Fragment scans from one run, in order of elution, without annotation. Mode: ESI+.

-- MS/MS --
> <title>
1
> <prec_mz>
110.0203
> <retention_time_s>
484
|M/Z|Int.|
|---|---|
|110.020|3|
|96.010|5|
|90.948|3|
|87.004|100|
|82.066|2|
|77.999|51|
|72.938|5|
|69.921|2|
|68.994|2|

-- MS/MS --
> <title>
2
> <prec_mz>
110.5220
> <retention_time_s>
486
|M/Z|Int.|
|---|---|
|99.014|5|
|97.010|20|
|96.010|4|
|94.029|4|
|93.070|3|
|93.045|3|
|90.948|5|
|90.008|3|
|88.005|99|
|87.004|100|
|83.061|6|
|83.050|4|
|82.065|4|
|82.053|2|
|79.018|4|
|78.999|10|
|77.999|51|
|72.938|6|
|70.066|3|
|69.070|2|
|69.045|4|
|68.994|3|
|68.050|5|
|60.045|2|
|56.965|4|
|55.055|4|

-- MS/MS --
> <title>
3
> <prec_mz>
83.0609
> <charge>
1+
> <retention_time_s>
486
|M/Z|Int.|
|---|---|
|83.061|100|
|81.052|4|
|69.959|20|
|68.958|3|
|55.055|5|

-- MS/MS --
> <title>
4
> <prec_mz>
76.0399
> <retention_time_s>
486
|M/Z|Int.|
|---|---|
|76.040|100|
|71.722|2|
|58.066|64|
|58.029|31|
|52.190|2|
|51.592|2|

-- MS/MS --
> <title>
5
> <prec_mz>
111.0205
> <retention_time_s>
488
|M/Z|Int.|
|---|---|
|111.020|5|
|97.010|23|
|94.029|3|
|88.005|100|
|87.004|4|
|83.061|6|
|83.049|3|
|78.999|12|
|70.066|3|
|68.050|5|
|56.965|4|
|55.055|4|

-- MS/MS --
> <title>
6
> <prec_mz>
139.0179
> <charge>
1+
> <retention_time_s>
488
|M/Z|Int.|
|---|---|
|121.040|15|
|111.091|3|
|111.056|3|
|110.129|3|
|97.992|5|
|93.070|3|
|83.050|12|
|69.070|4|
|56.965|100|
|56.050|2|
|55.055|3|

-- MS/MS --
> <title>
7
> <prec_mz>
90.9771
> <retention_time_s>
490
|M/Z|Int.|
|---|---|
|73.085|100|
|71.100|11|
|65.039|10|
|56.965|7|

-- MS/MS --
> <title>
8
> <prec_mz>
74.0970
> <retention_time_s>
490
|M/Z|Int.|
|---|---|
|74.097|100|
|57.045|2|
|57.034|5|
|56.050|11|

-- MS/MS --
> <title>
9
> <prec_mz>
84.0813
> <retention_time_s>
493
|M/Z|Int.|
|---|---|
|84.081|100|
|56.050|45|
|55.055|1|
|53.003|1|

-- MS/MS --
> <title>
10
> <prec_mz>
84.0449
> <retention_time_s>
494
|M/Z|Int.|
|---|---|
|84.045|100|
|56.050|33|
|55.055|2|
|53.003|2|

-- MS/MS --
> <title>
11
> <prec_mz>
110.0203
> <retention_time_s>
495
|M/Z|Int.|
|---|---|
|110.020|3|
|96.010|5|
|90.948|3|
|87.004|100|
|82.065|3|
|77.999|47|
|72.938|3|

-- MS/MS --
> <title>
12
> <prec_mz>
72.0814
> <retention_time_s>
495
|M/Z|Int.|
|---|---|
|72.081|100|
|70.066|1|
|57.058|6|
|56.050|1|
|55.055|22|
|55.019|2|
|53.039|1|

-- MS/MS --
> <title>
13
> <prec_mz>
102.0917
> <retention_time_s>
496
|M/Z|Int.|
|---|---|
|102.092|11|
|88.023|9|
|85.029|13|
|79.018|41|
|74.061|3|
|70.013|36|
|61.008|6|
|60.081|4|
|60.045|5|
|56.965|100|
|56.050|3|

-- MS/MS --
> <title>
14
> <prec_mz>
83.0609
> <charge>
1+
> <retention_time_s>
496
|M/Z|Int.|
|---|---|
|83.061|100|
|70.039|27|
|56.050|4|
|55.055|17|

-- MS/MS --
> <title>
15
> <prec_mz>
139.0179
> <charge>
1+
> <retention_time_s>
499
|M/Z|Int.|
|---|---|
|121.077|3|
|121.047|3|
|121.040|21|
|111.056|5|
|93.070|7|
|93.045|4|
|83.050|6|
|56.965|100|

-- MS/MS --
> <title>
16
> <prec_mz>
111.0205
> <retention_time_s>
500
|M/Z|Int.|
|---|---|
|111.020|3|
|97.010|20|
|94.029|4|
|88.005|100|
|87.004|3|
|83.061|6|
|83.050|3|
|79.018|3|
|78.999|13|
|68.050|3|
|56.965|4|
|55.055|3|

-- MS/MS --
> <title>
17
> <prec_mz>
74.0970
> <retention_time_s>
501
|M/Z|Int.|
|---|---|
|74.097|100|
|57.070|1|
|57.045|2|
|57.034|6|
|56.050|13|

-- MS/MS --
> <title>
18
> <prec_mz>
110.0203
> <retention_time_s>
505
|M/Z|Int.|
|---|---|
|110.020|5|
|96.010|5|
|90.948|3|
|87.004|100|
|82.065|4|
|77.999|51|
|72.937|4|

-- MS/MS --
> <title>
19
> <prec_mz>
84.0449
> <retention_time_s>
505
|M/Z|Int.|
|---|---|
|84.045|100|
|67.055|2|
|56.050|30|
|55.055|1|
|53.003|1|

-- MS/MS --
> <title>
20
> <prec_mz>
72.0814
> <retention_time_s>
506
|M/Z|Int.|
|---|---|
|72.081|100|
|70.066|1|
|57.058|7|
|56.050|1|
|55.055|24|
|55.018|3|
|53.039|1|

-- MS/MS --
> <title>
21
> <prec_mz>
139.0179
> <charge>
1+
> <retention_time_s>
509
|M/Z|Int.|
|---|---|
|136.897|2|
|121.076|3|
|121.039|15|
|115.954|2|
|111.092|4|
|111.056|3|
|111.043|2|
|97.991|4|
|97.065|4|
|95.086|3|
|94.041|3|
|93.070|3|
|93.045|4|
|83.049|3|
|79.055|2|
|70.065|2|
|69.899|16|
|69.070|3|
|67.055|3|
|56.965|100|
|55.950|2|

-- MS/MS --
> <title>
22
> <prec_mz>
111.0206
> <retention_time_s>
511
|M/Z|Int.|
|---|---|
|111.020|3|
|97.010|22|
|88.005|100|
|83.061|6|
|79.018|3|
|78.999|11|
|56.965|3|
|55.055|3|

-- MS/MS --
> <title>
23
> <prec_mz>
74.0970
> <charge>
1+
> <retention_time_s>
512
|M/Z|Int.|
|---|---|
|74.097|100|
|57.070|1|
|57.045|2|
|57.034|7|
|56.050|15|

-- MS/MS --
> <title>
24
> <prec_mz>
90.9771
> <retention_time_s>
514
|M/Z|Int.|
|---|---|
|85.069|6|
|73.085|100|
|71.069|5|
|70.950|5|
|65.039|7|
|57.992|5|
|55.017|5|

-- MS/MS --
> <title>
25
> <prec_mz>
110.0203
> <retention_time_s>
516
|M/Z|Int.|
|---|---|
|110.020|5|
|96.009|5|
|90.948|3|
|87.004|100|
|82.065|5|
|77.999|48|
|72.937|4|
|69.045|2|

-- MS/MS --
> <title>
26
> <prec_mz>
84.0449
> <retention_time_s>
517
|M/Z|Int.|
|---|---|
|84.045|100|
|67.055|3|
|56.050|31|
|55.055|1|
|53.003|2|

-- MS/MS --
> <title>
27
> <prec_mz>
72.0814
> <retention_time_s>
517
|M/Z|Int.|
|---|---|
|72.081|100|
|70.066|1|
|57.058|8|
|56.050|2|
|55.055|25|
|55.018|3|
|53.039|1|

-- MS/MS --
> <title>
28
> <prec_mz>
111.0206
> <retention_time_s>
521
|M/Z|Int.|
|---|---|
|111.020|4|
|97.010|21|
|94.029|2|
|88.005|100|
|83.061|5|
|79.018|3|
|78.999|12|
|68.050|2|
|60.045|2|
|56.965|3|

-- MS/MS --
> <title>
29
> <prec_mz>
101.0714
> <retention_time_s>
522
|M/Z|Int.|
|---|---|
|101.071|11|
|60.045|10|
|59.061|100|
|55.055|13|

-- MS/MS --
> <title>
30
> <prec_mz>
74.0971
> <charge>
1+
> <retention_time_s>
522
|M/Z|Int.|
|---|---|
|74.097|100|
|57.071|1|
|57.045|3|
|57.034|8|
|56.050|17|

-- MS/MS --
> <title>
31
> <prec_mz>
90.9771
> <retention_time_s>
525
|M/Z|Int.|
|---|---|
|73.085|100|
|71.069|6|
|65.039|8|

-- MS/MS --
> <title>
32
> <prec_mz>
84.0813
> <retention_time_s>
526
|M/Z|Int.|
|---|---|
|84.081|100|
|71.905|1|
|57.071|1|
|56.050|47|
|55.055|1|

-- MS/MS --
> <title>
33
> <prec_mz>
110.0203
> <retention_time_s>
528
|M/Z|Int.|
|---|---|
|110.020|6|
|99.014|2|
|96.010|3|
|92.050|2|
|90.948|3|
|87.004|100|
|82.066|6|
|77.999|47|
|72.938|2|
|69.045|3|

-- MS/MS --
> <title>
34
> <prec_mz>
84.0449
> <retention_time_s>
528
|M/Z|Int.|
|---|---|
|84.045|100|
|67.055|1|
|56.050|33|
|53.003|1|

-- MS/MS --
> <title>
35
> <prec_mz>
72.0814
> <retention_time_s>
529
|M/Z|Int.|
|---|---|
|72.081|100|
|70.066|1|
|57.058|8|
|56.050|1|
|55.055|27|
|55.018|3|
|53.039|1|

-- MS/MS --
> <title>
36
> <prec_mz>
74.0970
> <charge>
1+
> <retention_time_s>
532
|M/Z|Int.|
|---|---|
|74.097|100|
|57.071|1|
|57.045|4|
|57.034|10|
|56.050|19|

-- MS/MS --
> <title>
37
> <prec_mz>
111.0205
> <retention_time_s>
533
|M/Z|Int.|
|---|---|
|111.020|6|
|97.010|25|
|88.005|100|
|83.061|4|
|78.999|13|

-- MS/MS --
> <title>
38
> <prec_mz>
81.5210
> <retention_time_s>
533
|M/Z|Int.|
|---|---|
|79.055|100|
|71.098|17|
|56.965|57|
|54.035|63|
|53.039|34|

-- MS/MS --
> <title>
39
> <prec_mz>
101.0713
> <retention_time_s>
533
|M/Z|Int.|
|---|---|
|101.071|10|
|60.045|15|
|59.061|100|
|57.053|4|
|55.055|16|

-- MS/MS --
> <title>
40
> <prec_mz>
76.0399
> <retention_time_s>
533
|M/Z|Int.|
|---|---|
|76.040|95|
|65.573|2|
|58.066|100|
|58.029|30|
|57.957|2|
|56.050|3|
|50.451|2|

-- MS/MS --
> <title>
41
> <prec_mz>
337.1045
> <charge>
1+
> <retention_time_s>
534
|M/Z|Int.|
|---|---|
|337.103|100|
|95.086|4|
|73.042|2|
|64.978|14|

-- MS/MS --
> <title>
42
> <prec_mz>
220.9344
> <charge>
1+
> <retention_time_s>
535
|M/Z|Int.|
|---|---|
|199.116|2|
|186.038|2|
|177.048|3|
|175.147|3|
|161.133|3|
|156.888|2|
|149.023|3|
|119.085|3|
|109.065|2|
|105.070|4|
|95.086|3|
|91.054|4|
|90.977|100|
|81.901|2|
|80.948|3|
|71.949|2|
|69.070|3|
|67.055|4|
|57.070|3|

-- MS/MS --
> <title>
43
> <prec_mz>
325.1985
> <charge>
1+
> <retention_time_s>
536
|M/Z|Int.|
|---|---|
|325.198|100|
|258.829|3|
|252.921|3|
|214.078|2|
|127.037|4|
|115.086|3|
|90.095|2|
|84.921|3|
|70.066|3|
|69.070|4|
|67.055|3|
|62.982|3|
|61.036|2|

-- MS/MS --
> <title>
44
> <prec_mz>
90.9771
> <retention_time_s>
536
|M/Z|Int.|
|---|---|
|73.085|100|
|72.081|3|
|65.039|6|
|61.905|3|

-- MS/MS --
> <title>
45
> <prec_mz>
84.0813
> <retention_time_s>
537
|M/Z|Int.|
|---|---|
|84.081|100|
|67.055|1|
|56.050|45|
|55.055|2|

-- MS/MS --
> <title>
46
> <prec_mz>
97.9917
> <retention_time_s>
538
|M/Z|Int.|
|---|---|
|80.050|6|
|70.066|41|
|57.045|3|
|56.965|100|
|56.050|8|
|55.055|7|
|55.018|3|

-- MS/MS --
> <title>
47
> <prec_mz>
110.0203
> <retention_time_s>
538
|M/Z|Int.|
|---|---|
|110.020|5|
|96.010|3|
|90.948|3|
|87.004|100|
|82.066|7|
|77.999|51|
|72.938|5|
|69.918|3|
|69.045|4|

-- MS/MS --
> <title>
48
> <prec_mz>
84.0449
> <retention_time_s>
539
|M/Z|Int.|
|---|---|
|84.045|100|
|67.055|2|
|56.050|31|
|55.055|1|
|53.003|1|

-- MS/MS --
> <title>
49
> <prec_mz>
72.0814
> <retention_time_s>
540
|M/Z|Int.|
|---|---|
|72.081|100|
|70.066|1|
|69.883|1|
|57.058|9|
|56.050|2|
|55.055|29|
|55.019|4|
|53.039|2|

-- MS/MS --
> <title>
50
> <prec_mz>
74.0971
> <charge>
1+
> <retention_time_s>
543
|M/Z|Int.|
|---|---|
|74.097|100|
|70.085|1|
|57.070|1|
|57.045|5|
|57.034|11|
|56.050|23|

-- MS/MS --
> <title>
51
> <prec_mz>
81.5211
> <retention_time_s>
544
|M/Z|Int.|
|---|---|
|79.055|100|
|56.965|75|
|55.055|12|
|54.035|98|
|53.039|41|

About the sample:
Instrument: Q Exactive Plus
Method: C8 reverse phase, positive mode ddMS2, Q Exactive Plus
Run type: blank
Study: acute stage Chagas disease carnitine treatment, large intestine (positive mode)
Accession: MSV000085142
